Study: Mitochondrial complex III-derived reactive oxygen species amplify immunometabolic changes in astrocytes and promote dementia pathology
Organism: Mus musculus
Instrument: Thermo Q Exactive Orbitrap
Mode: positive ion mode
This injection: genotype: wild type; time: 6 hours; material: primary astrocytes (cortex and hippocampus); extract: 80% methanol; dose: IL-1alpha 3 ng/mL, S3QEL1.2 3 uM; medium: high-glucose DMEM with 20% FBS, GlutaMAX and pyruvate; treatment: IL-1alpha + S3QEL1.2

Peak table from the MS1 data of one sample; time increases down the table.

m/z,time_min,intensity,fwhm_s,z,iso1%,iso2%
190.047,11.96,9.8e4,10,-,-,-
455.058,11.96,9.7e4,7,-,-,-
216.985,11.96,9.0e4,11,-,-,-
401.072,11.96,8.6e4,6,-,-,-
353.114,11.96,8.1e4,13,-,-,-
446.046,11.96,8.0e4,6,-,-,-
261.121,11.96,7.6e4,16,-,-,-
358.003,11.96,6.9e4,8,-,-,-
146.081,11.96,6.6e4,371,-,-,-
247.093,11.96,5.6e4,23,-,-,-
289.079,11.96,5.3e4,10,-,-,-
374.006,11.96,5.2e4,6,-,-,-
383.116,11.96,5.0e4,7,-,-,-
393.297,11.96,3.7e4,15,-,-,-
375.054,11.96,3.4e4,7,-,-,-
234.077,11.98,4.6e5,24,1,9,-
176.067,11.98,2.9e5,11,-,-,-
140.011,11.98,2.5e5,12,-,-,-
295.150,11.98,2.3e5,33,1,19,-
198.087,11.98,2.1e5,12,-,-,-
314.095,11.98,9.2e4,9,-,-,-
250.051,11.98,6.6e4,17,-,-,-
224.066,11.98,6.2e4,12,-,-,-
209.059,11.98,5.9e4,15,-,-,-
172.152,11.98,4.6e4,277,-,-,-
152.082,11.98,4.3e4,20,-,-,-
335.135,11.98,3.8e4,6,-,-,-
143.023,11.98,3.8e4,8,-,-,-
191.066,12.00,4.0e5,12,-,-,-
187.071,12.00,1.4e5,10,-,-,-
245.056,12.00,1.1e5,10,-,-,-
569.056,12.00,8.9e4,9,-,-,-
198.037,12.00,8.5e4,9,-,-,-
618.272,12.00,6.4e4,11,-,-,-
270.148,12.00,6.3e4,33,-,-,-
217.082,12.00,5.6e4,13,-,-,-
257.074,12.00,5.1e4,9,-,-,-
216.066,12.00,4.3e4,13,-,-,-
145.097,12.00,3.7e4,45,-,-,-
138.091,12.00,3.2e4,15,-,-,-
